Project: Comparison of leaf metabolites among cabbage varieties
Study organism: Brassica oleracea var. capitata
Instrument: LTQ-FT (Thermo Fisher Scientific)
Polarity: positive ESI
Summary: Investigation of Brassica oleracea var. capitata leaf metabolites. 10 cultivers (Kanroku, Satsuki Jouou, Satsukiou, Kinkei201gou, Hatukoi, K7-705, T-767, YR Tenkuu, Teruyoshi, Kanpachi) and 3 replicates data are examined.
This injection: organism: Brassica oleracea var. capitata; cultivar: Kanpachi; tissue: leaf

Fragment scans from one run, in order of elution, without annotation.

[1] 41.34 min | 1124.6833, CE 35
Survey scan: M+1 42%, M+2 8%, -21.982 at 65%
994.597 69
995.642 67
1038.641 40
1065.655 999
1066.637 952
1096.656 44
1105.696 257
1106.646 250

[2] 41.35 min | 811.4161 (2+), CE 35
665.778 65
666.515 91
679.783 243
680.498 379
722.679 137
736.574 999
737.464 158
788.163 198
793.136 87
1065.422 74
1066.506 47
1164.529 136
1165.557 112
1166.661 47
1221.645 65
1222.613 53

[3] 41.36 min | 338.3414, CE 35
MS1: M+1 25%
135.167 67
177.160 52
184.075 41
198.205 78
268.266 79
282.332 57
303.380 724
321.274 999

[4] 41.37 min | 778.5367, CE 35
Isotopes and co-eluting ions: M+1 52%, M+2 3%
285.169 145
500.449 999
518.238 200
595.636 270
638.109 178
646.758 121
662.199 53
680.735 81
699.267 78
700.435 195
703.769 98
719.910 57
742.288 149
760.595 41

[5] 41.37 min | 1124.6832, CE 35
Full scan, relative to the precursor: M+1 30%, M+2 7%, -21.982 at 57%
994.635 88
995.609 66
1065.716 999
1066.655 965
1095.651 44
1105.637 231
1106.677 232

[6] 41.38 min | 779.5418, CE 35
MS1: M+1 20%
361.870 82
386.396 91
424.038 104
485.046 71
500.342 999
501.254 250
518.208 745
519.262 212
522.657 79
525.739 83
565.379 52
596.160 62
647.659 48
667.376 517
681.330 320
701.680 52
743.886 58
761.316 330

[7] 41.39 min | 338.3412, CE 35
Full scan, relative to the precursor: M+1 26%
135.118 57
149.197 62
198.208 40
240.266 75
254.305 75
268.305 67
303.353 709
321.297 999

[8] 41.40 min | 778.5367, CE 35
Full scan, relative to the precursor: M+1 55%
327.326 204
333.121 79
500.173 524
518.218 999
569.420 53
580.425 231
595.705 40
635.137 85
639.315 88
665.355 49
666.232 317
666.910 101
760.072 71

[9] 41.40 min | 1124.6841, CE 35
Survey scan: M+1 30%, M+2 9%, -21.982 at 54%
994.597 56
995.572 70
1065.697 819
1066.639 999
1105.663 192
1106.660 248

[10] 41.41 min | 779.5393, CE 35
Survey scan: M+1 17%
333.213 65
387.304 141
415.352 78
441.807 87
482.216 93
500.366 999
501.254 161
501.879 56
519.118 307
522.165 56
547.953 190
595.459 76
622.118 68
648.727 116
663.098 98
681.486 446
743.472 103
761.015 183

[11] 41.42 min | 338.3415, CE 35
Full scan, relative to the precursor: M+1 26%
163.154 71
212.185 53
240.253 59
254.299 61
268.319 74
282.330 46
303.333 745
321.268 999

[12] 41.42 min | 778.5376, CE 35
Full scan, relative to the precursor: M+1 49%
483.994 46
499.859 74
500.473 999
518.362 641
540.166 45
554.509 445
648.654 61
665.465 149
666.545 57
679.920 84
696.197 86
699.910 164
708.215 47
727.487 87
761.955 49

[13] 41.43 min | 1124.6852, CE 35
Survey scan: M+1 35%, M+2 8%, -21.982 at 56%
994.597 49
995.594 70
1065.660 543
1066.630 999
1105.750 142
1106.663 232

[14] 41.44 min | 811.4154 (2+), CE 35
666.151 114
680.068 424
680.993 71
722.718 149
736.574 999
737.479 193
788.081 167
789.043 62
793.641 55
801.791 63
1065.477 74
1066.432 52
1164.582 132
1165.534 130
1221.537 63
1222.513 52

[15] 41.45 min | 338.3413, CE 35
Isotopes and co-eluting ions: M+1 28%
135.097 46
177.211 42
198.194 55
205.165 43
212.238 44
226.244 67
240.266 72
282.279 62
303.371 743
321.263 999

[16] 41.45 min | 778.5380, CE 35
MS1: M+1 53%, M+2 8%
307.249 155
350.032 162
355.423 635
446.956 370
500.294 770
504.174 337
504.839 298
518.418 999
567.543 334
570.447 215
612.624 161
628.557 202
666.519 570
680.299 364
690.415 165
700.436 260
760.423 312
762.608 237

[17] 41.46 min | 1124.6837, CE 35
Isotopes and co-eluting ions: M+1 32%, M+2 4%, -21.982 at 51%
994.602 67
995.666 70
1065.682 811
1066.644 999
1096.668 41
1105.606 175
1106.630 248

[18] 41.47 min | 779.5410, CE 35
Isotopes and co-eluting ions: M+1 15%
331.298 294
492.572 125
500.445 999
501.401 342
518.275 163
519.231 410
540.561 118
595.700 138
619.658 124
654.486 93
659.769 122
667.321 584
681.407 284
700.467 82
721.530 169
743.444 95
751.179 104
761.247 175

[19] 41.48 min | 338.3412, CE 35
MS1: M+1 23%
226.267 54
240.215 69
268.274 67
282.303 41
303.303 662
321.204 999

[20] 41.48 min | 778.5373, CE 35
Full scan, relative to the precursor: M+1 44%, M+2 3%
421.248 82
500.416 999
518.400 653
595.341 51
600.244 111
666.295 181
679.467 205
680.510 144
710.690 63
732.226 102
742.582 43
760.599 93

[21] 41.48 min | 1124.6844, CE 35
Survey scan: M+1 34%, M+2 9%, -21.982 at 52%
994.542 61
995.580 67
1065.640 846
1066.583 999
1096.744 43
1105.685 194
1106.634 243

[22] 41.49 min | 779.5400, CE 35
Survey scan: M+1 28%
299.193 114
373.172 285
442.446 168
500.439 999
501.342 864
518.322 432
519.427 142
583.663 155
595.201 114
637.536 136
639.005 232
648.576 148
651.355 152
667.510 782
681.589 131
685.681 133
699.625 164
761.374 468

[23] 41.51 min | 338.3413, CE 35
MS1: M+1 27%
149.167 53
163.147 54
198.239 44
212.223 52
226.148 78
240.234 53
254.258 79
268.334 59
303.330 719
321.293 999

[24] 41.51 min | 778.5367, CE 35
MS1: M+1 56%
370.876 69
441.197 50
497.442 83
498.417 62
500.390 999
518.338 489
585.464 53
595.927 44
605.795 130
631.394 178
661.635 153
666.620 83
680.418 120
700.624 81
760.421 230

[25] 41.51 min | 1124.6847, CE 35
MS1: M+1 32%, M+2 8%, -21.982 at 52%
994.548 58
995.592 75
1065.675 776
1066.650 999
1105.637 176
1106.647 266

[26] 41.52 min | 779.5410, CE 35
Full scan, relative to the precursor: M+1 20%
328.973 66
349.247 70
357.249 83
368.977 102
500.435 999
501.204 192
518.074 612
518.699 413
519.412 176
547.877 329
579.436 94
589.421 91
595.382 257
667.554 480
680.348 100
743.375 158
760.310 111
761.348 198

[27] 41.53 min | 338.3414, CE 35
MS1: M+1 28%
149.161 76
156.032 46
198.137 51
212.176 51
226.207 57
240.277 86
268.227 85
321.244 999

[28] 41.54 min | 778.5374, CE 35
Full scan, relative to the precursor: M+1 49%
423.486 81
441.315 102
492.542 93
497.328 58
500.352 999
517.726 104
518.451 623
523.621 159
616.617 62
626.590 113
632.769 85
636.808 71
665.536 60
666.415 71
678.404 104
680.287 155
699.316 152
759.921 250

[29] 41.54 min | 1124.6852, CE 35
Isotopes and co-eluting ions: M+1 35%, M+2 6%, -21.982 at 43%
994.542 75
995.570 70
1065.621 909
1066.616 999
1105.688 199
1106.653 253

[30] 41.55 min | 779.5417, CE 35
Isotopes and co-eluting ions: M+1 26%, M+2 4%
283.177 73
351.334 129
429.005 71
486.760 74
500.391 547
501.540 877
518.189 441
519.314 181
588.871 101
621.392 125
657.945 70
663.593 76
667.490 999
681.323 178
681.951 110
697.458 166
702.199 97
761.135 266

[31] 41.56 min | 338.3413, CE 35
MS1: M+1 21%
135.117 57
149.149 42
177.086 46
198.234 55
212.160 66
226.273 50
254.301 48
268.220 57
282.308 52
321.298 999

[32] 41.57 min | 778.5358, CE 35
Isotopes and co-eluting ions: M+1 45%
257.103 92
311.335 85
357.351 105
498.302 125
500.446 456
518.264 999
520.758 137
536.599 81
595.558 86
662.543 85
665.359 181
673.125 163
679.370 95
684.850 76
699.578 157
735.451 347
759.083 165
760.299 216

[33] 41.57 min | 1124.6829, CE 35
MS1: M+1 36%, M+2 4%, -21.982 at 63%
994.644 92
995.734 66
1065.607 999
1066.615 999
1105.703 242
1106.689 254

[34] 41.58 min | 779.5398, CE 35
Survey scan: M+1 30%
282.219 166
349.048 140
373.280 130
421.360 84
444.385 116
464.570 269
500.335 522
501.268 470
518.305 363
519.414 261
548.416 516
595.471 110
625.780 179
661.423 145
667.628 999
681.450 90
736.257 116
761.325 234

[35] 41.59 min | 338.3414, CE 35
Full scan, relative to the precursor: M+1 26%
226.265 48
240.275 51
268.326 66
282.286 45
303.274 642
321.321 999

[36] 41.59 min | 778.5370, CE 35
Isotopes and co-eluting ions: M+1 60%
268.108 60
326.141 140
424.144 138
425.462 122
486.920 60
500.443 999
518.371 912
536.869 260
552.648 99
595.469 63
614.672 180
665.403 382
666.677 72
683.616 60
700.103 201
704.405 87
708.528 150
760.097 303

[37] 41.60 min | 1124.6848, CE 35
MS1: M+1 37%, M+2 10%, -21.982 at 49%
994.545 62
995.620 77
1065.651 794
1066.644 999
1105.664 198
1106.650 263

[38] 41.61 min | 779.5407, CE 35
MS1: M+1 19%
415.108 216
483.181 353
500.250 419
501.400 999
518.364 506
519.570 350
596.618 131
607.518 169
623.196 203
631.399 125
662.336 129
665.484 120
667.577 240
672.878 160
681.799 315
689.326 126
743.849 146
761.256 627

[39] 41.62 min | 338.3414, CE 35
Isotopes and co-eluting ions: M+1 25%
135.160 46
170.164 47
177.168 42
212.254 48
219.192 43
226.213 48
254.135 60
268.229 60
303.318 751
321.242 999

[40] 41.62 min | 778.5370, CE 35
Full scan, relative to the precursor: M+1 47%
278.250 102
281.141 78
283.106 77
298.374 419
356.138 89
373.132 93
500.283 999
518.284 446
536.438 183
558.211 121
570.182 83
616.268 136
659.016 156
680.404 188
712.379 79
724.496 100
727.503 191
760.384 369

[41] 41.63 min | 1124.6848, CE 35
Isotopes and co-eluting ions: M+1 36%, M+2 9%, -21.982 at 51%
994.624 64
995.672 71
1038.619 44
1065.682 967
1066.644 999
1096.636 43
1105.645 256
1106.634 250

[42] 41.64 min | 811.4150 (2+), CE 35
665.821 77
666.638 73
679.786 257
680.511 299
722.634 104
736.576 999
737.441 187
788.097 177
793.412 97
801.733 42
994.369 42
1065.514 64
1164.580 144
1165.566 108
1221.534 74
1222.597 44

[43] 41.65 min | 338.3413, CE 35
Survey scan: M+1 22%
121.094 43
149.165 61
163.125 64
184.150 42
212.197 57
240.223 79
254.227 71
268.291 42
303.344 679
321.270 999

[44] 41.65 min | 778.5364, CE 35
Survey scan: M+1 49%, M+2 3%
227.283 42
371.039 71
428.968 222
486.126 45
500.373 999
501.466 74
518.491 572
522.426 120
595.596 559
611.349 245
662.439 74
703.134 133
727.517 94
742.286 211
759.406 191
760.379 525
769.468 241

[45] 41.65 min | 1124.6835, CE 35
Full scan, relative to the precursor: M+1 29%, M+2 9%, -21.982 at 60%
994.574 83
995.687 61
1065.641 999
1066.614 938
1095.562 41
1105.637 223
1106.603 243

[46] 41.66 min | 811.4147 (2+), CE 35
665.909 70
666.547 69
680.089 456
680.928 83
722.804 128
736.634 999
737.445 178
788.203 161
789.008 51
793.161 72
794.035 63
1065.449 52
1066.424 51
1164.560 141
1165.505 140
1166.521 41
1221.643 60
1222.615 54

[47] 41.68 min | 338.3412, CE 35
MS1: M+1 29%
177.211 55
198.161 43
212.154 48
240.303 92
254.159 91
282.230 44
303.341 806
320.764 138
321.368 999

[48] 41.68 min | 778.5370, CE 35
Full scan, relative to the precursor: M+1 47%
444.341 66
500.435 999
518.185 844
577.805 145
595.591 82
599.354 43
620.373 72
643.590 86
661.299 41
665.524 119
666.369 187
699.159 106
731.625 71
749.434 127
759.013 81
760.404 88

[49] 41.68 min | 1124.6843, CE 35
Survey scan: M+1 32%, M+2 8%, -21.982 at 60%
994.554 61
995.594 77
1065.637 776
1066.639 999
1105.623 181
1106.650 237

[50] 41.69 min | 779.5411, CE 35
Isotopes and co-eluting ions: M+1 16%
448.500 119
497.305 148
498.410 123
499.013 98
500.409 544
501.390 402
518.237 559
519.317 371
596.643 60
599.303 129
649.345 149
667.394 999
677.107 153
681.842 94
699.668 88
719.392 68
761.135 54
763.331 84

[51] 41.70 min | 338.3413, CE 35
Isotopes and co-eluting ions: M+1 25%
149.105 51
163.197 53
170.115 53
184.142 41
205.212 41
254.270 68
282.302 51
303.328 742
321.274 999

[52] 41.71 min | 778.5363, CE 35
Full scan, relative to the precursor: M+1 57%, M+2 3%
250.282 112
283.055 83
343.101 179
357.079 128
385.368 141
431.065 82
466.510 147
500.313 999
518.339 397
589.868 290
595.337 67
644.397 71
665.001 436
666.411 243
700.041 144
742.392 332
760.187 363
760.831 113

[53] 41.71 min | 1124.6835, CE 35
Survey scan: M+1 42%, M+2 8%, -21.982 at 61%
994.619 73
995.661 66
1065.639 794
1066.620 999
1105.642 201
1106.613 279

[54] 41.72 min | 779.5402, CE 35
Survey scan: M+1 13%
500.280 999
501.292 643
503.808 228
513.470 107
516.158 83
518.169 840
519.200 358
534.284 139
595.565 460
661.095 81
666.310 115
667.572 497
681.855 201
700.709 300
701.485 128
704.861 224
720.304 175
743.993 134

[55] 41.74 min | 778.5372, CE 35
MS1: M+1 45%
250.979 85
317.184 147
441.293 90
447.312 85
472.401 87
500.424 742
518.232 999
571.418 231
588.414 73
633.486 100
665.605 189
666.705 288
680.965 181
684.688 101
699.669 201
724.562 220
759.643 76
760.639 123

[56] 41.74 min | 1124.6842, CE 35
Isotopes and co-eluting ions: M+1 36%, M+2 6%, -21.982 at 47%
994.589 67
995.657 65
1065.692 710
1066.678 999
1105.652 163
1106.651 267

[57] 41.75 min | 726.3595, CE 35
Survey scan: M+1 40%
291.344 60
476.386 65
487.224 61
569.159 63
571.392 62
584.313 82
596.248 390
609.289 85
612.650 63
613.483 999
614.502 205
627.595 418
628.439 319
665.681 132
685.532 74
694.119 73
707.427 280
708.197 271

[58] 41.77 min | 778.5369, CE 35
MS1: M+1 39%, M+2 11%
251.787 67
341.217 110
354.100 62
429.303 116
444.836 79
446.959 78
500.519 999
518.321 576
551.381 113
553.423 372
595.251 192
646.691 184
647.601 70
666.080 416
677.773 187
680.480 243
698.892 141
742.244 59

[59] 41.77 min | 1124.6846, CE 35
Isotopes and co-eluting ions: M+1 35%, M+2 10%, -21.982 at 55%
994.556 70
995.669 72
1065.661 897
1066.599 999
1105.675 210
1106.643 224

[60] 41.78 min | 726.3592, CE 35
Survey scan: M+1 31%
265.316 76
300.237 77
361.374 78
475.294 77
487.053 180
526.537 78
557.299 106
594.566 157
596.459 616
610.490 162
612.157 82
613.561 999
614.635 193
627.404 562
631.707 121
685.477 87
707.479 243
708.183 253

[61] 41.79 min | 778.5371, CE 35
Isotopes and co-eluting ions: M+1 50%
416.317 77
500.406 999
512.429 121
518.380 891
591.600 94
595.295 91
604.213 111
616.612 111
646.453 101
657.793 163
666.321 225
673.464 99
683.347 107
699.409 89
700.509 96
703.996 172
759.531 140
760.525 304

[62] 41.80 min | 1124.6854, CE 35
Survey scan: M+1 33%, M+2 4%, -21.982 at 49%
994.608 56
995.632 70
1038.767 42
1065.609 744
1066.622 999
1105.667 171
1106.619 271

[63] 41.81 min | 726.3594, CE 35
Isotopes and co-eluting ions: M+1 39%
330.994 66
363.321 60
371.083 140
386.409 67
431.127 69
585.712 86
596.315 621
609.291 166
613.465 999
614.541 174
626.807 78
627.575 484
628.531 220
631.356 60
693.407 71
707.317 346
708.281 230
709.417 134

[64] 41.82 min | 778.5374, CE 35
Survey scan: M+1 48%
328.851 62
416.765 95
496.391 69
500.303 999
511.251 106
518.398 694
521.921 152
532.298 104
554.012 132
582.615 65
583.634 254
585.810 133
586.515 128
593.647 110
599.059 93
643.931 65
666.176 104
680.564 66

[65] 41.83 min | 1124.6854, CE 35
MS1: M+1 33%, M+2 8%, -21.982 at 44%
994.544 69
995.667 76
1065.626 843
1066.604 999
1105.703 206
1106.632 247

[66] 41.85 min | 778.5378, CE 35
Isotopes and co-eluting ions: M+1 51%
441.395 73
500.364 999
518.240 504
611.495 54
614.634 175
616.396 48
619.143 52
647.423 66
665.070 80
666.525 375
700.389 213
742.536 206
750.153 119
760.268 420

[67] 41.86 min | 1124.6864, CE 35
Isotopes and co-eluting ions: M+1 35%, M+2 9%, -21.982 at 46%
994.627 62
995.610 75
1038.642 42
1065.616 659
1066.644 999
1105.792 180
1106.696 220

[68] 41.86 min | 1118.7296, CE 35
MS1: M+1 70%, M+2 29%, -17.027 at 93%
608.385 246
610.420 295
736.789 529
762.515 449
780.542 301
794.432 393
810.390 136
823.560 250
862.464 999
907.493 314
916.892 711
964.984 136
1091.433 466

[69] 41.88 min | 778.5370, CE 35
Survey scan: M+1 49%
268.064 270
426.844 89
441.127 52
484.076 255
500.427 927
504.110 186
518.282 767
553.967 438
595.589 476
636.984 120
659.416 146
666.494 999
706.212 226
760.341 885

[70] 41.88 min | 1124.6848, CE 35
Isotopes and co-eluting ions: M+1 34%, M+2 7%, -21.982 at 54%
994.566 59
995.672 79
1037.608 42
1038.644 47
1065.709 814
1066.626 999
1105.662 160
1106.650 235

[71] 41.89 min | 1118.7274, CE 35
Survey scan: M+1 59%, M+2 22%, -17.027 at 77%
524.587 408
642.716 189
689.214 304
810.697 557
829.475 411
877.434 999
892.586 166
909.772 135
935.451 258
1008.463 548
1100.437 368

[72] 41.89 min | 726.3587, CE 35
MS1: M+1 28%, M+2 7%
250.812 80
279.046 68
337.394 110
365.374 81
371.429 81
381.305 85
470.213 83
488.076 73
540.739 76
596.442 203
609.431 177
613.421 999
614.614 166
627.451 525
628.522 345
652.186 167
703.885 102
708.369 259

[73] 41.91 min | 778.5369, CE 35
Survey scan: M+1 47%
341.131 64
443.893 91
452.460 71
500.331 999
518.358 448
521.220 97
595.462 229
647.158 92
651.400 102
661.270 135
665.819 94
678.272 139
680.378 129
689.636 87
699.501 176
700.609 77
759.503 136
760.462 679

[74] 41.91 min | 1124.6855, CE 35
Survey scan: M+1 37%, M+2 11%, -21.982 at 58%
994.551 50
995.633 73
1065.713 667
1066.641 999
1105.604 153
1106.628 253
